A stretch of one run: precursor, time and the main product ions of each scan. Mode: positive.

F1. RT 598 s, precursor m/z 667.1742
- Dominant [>50%]: 359.0294
- Intermediate [10-50%]: 149.0449, 167.0556, 221.0888, 225.0438, 239.0981, 281.0500, 285.0106, 299.0625, 341.0202, 342.9955, 355.0724, 356.0680, 357.0649, 360.0313, 361.0278, 429.0890, 430.0910
- Minor [<10%]: 73.0467, 287.0081, 362.0300, 431.0902

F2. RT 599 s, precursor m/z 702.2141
- Dominant [>50%]: 355.0709
- Intermediate [10-50%]: 223.0647, 225.0446, 281.0524, 285.0115, 299.0621, 300.0621, 341.0188, 356.0716, 357.0692, 359.0298, 360.0308, 371.1019, 429.0897
- Minor [<10%]: 149.0461, 224.0663, 267.0015, 297.0839, 361.0253, 372.1029, 430.0884, 431.0903

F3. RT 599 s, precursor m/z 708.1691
- Dominant [>50%]: 708.1703
- Intermediate [10-50%]: 357.0667
- Minor [<10%]: 223.0661, 224.0676, 225.0606, 226.0442, 287.0119, 299.0625, 300.0623, 301.0601, 343.0172, 355.0754, 356.0703, 358.0652, 359.0689, 360.0286, 361.0278, 362.0404, 373.0898, 375.0942, 430.0909, 432.0855

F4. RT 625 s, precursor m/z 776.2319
- Dominant [>50%]: 355.0705
- Intermediate [10-50%]: 223.0635, 281.0512, 285.0100, 299.0626, 300.0614, 341.0185, 356.0708, 357.0699, 359.0284, 360.0297, 371.1020, 372.1010, 429.0882
- Minor [<10%]: 149.0446, 167.0564, 225.0448, 266.9997, 297.0837, 373.0919, 430.0885, 445.1211

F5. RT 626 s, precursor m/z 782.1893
- Dominant [>50%]: 782.1886
- Intermediate [10-50%]: 355.0721, 356.0714, 357.0704
- Minor [<10%]: 149.0442, 223.0630, 225.0610, 285.0085, 299.0610, 300.0685, 301.0603, 358.0701, 359.0306, 359.0687, 360.0268, 361.0266, 372.0989, 373.0981, 374.0989, 375.0900, 430.0945, 431.0896

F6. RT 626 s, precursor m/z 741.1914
- Dominant [>50%]: 299.0635
- Intermediate [10-50%]: 149.0445, 167.0552, 221.0846, 225.0427, 239.0945, 281.0503, 285.0108, 300.0645, 301.0618, 341.0202, 344.9795, 355.0722, 359.0293, 360.0287, 361.0270, 415.0364
- Minor [<10%]: 147.0641, 282.0521, 345.9765, 356.0729, 357.0660

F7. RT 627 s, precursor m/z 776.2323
- Dominant [>50%]: 355.0703
- Intermediate [10-50%]: 223.0646, 225.0445, 281.0510, 285.0103, 297.0822, 299.0635, 300.0629, 341.0186, 356.0709, 357.0696, 359.0301, 360.0307, 361.0277, 371.1008, 429.0894, 430.0888
- Minor [<10%]: 149.0455, 167.0552, 266.9997, 372.1036, 445.1215

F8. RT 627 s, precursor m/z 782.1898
- Dominant [>50%]: 782.1901
- Intermediate [10-50%]: 223.0650, 355.0751, 356.0703, 357.0688, 358.0679
- Minor [<10%]: 224.0677, 225.0605, 284.8150, 285.0106, 287.0069, 299.0706, 300.0611, 301.0631, 302.0607, 359.0266, 360.0316, 361.0279, 362.0275, 371.1048, 373.0953, 374.0935

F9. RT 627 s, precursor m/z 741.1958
- Dominant [>50%]: 299.0625
- Intermediate [10-50%]: 147.0656, 149.0455, 167.0576, 225.0430, 239.0943, 281.0527, 285.0129, 300.0630, 355.0699, 359.0287, 360.0264, 415.0360
- Minor [<10%]: 73.0481, 221.0833, 240.0950, 301.0604, 326.9671, 341.0187, 417.0309, 429.0871, 503.1112

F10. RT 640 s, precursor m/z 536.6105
- Dominant [>50%]: 536.6144
- Intermediate [10-50%]: 282.2845
- Minor [<10%]: 123.0417, 223.0631, 225.0458, 229.0025, 281.3071, 309.1700, 371.1713

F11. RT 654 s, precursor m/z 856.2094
- Dominant [>50%]: 355.0705, 356.0722, 357.0674, 856.2068
- Intermediate [10-50%]: 223.0632, 224.0646, 225.0620, 285.0112, 299.0643, 300.0629, 301.0622, 341.0192, 358.0702, 359.0292, 360.0304, 361.0259, 362.0281, 371.1004, 372.1023, 373.0995, 374.0982, 431.0877

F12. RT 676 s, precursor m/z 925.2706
- Dominant [>50%]: 355.0711
- Intermediate [10-50%]: 223.0636, 281.0510, 285.0098, 299.0627, 341.0209, 356.0697, 357.0676, 359.0298, 371.1027, 372.1031, 429.0912, 430.0901, 445.1201
- Minor [<10%]: 167.0551, 225.0444, 300.0640, 301.0608, 360.0298, 373.0950, 431.0873, 446.1237

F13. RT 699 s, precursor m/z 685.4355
- Dominant [>50%]: 685.4357

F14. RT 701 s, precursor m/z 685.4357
- Dominant [>50%]: 685.4353

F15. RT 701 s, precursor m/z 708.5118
- Dominant [>50%]: 495.2676, 551.3281, 607.3900, 663.4542
- Intermediate [10-50%]: 439.2055, 496.2739, 552.3332, 608.3940, 664.4651
- Minor [<10%]: 80.9476, 132.9887, 295.1143, 373.1815, 553.3370, 609.4080, 665.4539, 687.4794, 688.4924

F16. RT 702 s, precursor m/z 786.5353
- Dominant [>50%]: 124.0867
- Intermediate [10-50%]: 122.0961, 125.0896, 495.2658, 496.2708, 551.3311, 552.3350, 607.3863, 608.3961, 663.4536, 664.4585
- Minor [<10%]: 439.2020

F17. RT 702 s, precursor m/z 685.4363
- Dominant [>50%]: 685.4360

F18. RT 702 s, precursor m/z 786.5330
- Dominant [>50%]: 124.0877
- Intermediate [10-50%]: 495.2641, 551.3282, 552.3342, 607.3934, 608.3901, 663.4571, 664.4614
- Minor [<10%]: 122.0969, 125.0892, 132.9878, 496.2794, 553.3273, 609.3884

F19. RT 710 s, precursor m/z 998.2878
- Dominant [>50%]: 355.0694, 371.1010
- Intermediate [10-50%]: 223.0627, 239.0963, 281.0515, 285.0117, 299.0616, 300.0634, 356.0705, 357.0728, 359.0297, 372.0984, 373.0960, 429.0883, 430.0914, 445.1196, 446.1205
- Minor [<10%]: 297.0813, 341.0207, 360.0283, 431.0887, 503.1070

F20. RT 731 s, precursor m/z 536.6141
- Dominant [>50%]: 536.6156
- Intermediate [10-50%]: 282.2791
- Minor [<10%]: 132.9869, 177.0883, 195.1012, 204.0628, 235.0954, 237.1116, 256.2711, 284.3372, 293.1342

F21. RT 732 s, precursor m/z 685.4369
- Dominant [>50%]: 685.4368
- Minor [<10%]: 238.9602, 323.1448, 359.0291, 683.3524, 683.6161

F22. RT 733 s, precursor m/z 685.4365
- Dominant [>50%]: 685.4360
- Minor [<10%]: 163.0018, 175.0363, 184.9662, 267.1207, 682.5082, 683.2983, 683.6238

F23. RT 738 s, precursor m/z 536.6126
- Dominant [>50%]: 536.6130
- Minor [<10%]: 90.9749, 123.0790, 132.9901, 158.9652, 161.0210, 162.0116, 193.0821, 197.0768, 204.0616, 209.0765, 216.9222, 226.9484, 237.1098, 282.2781, 293.1399, 343.2222, 365.2017, 534.2677

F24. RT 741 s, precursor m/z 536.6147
- Dominant [>50%]: 536.6125
- Minor [<10%]: 90.9758, 132.9884, 137.0571, 179.0685, 227.0286, 249.1134, 282.2800, 293.1366, 391.2045

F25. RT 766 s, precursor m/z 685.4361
- Dominant [>50%]: 685.4365
- Minor [<10%]: 90.9770, 123.0404, 226.9511, 285.0309, 287.0886, 683.6276

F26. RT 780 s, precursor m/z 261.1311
- Dominant [>50%]: 261.1313
- Minor [<10%]: 123.0436, 165.1150

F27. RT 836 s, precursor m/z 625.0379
- Dominant [>50%]: 622.0287
- Intermediate [10-50%]: 540.0061, 623.0314
- Minor [<10%]: 477.9905

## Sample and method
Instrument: maXis
Method: C18 reverse phase, positive ESI, Bruker maXis Impact HD
Run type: blank
Data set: U19 - HNRC Plasma HIV and Depression - Updated Project - ReDU
Accession: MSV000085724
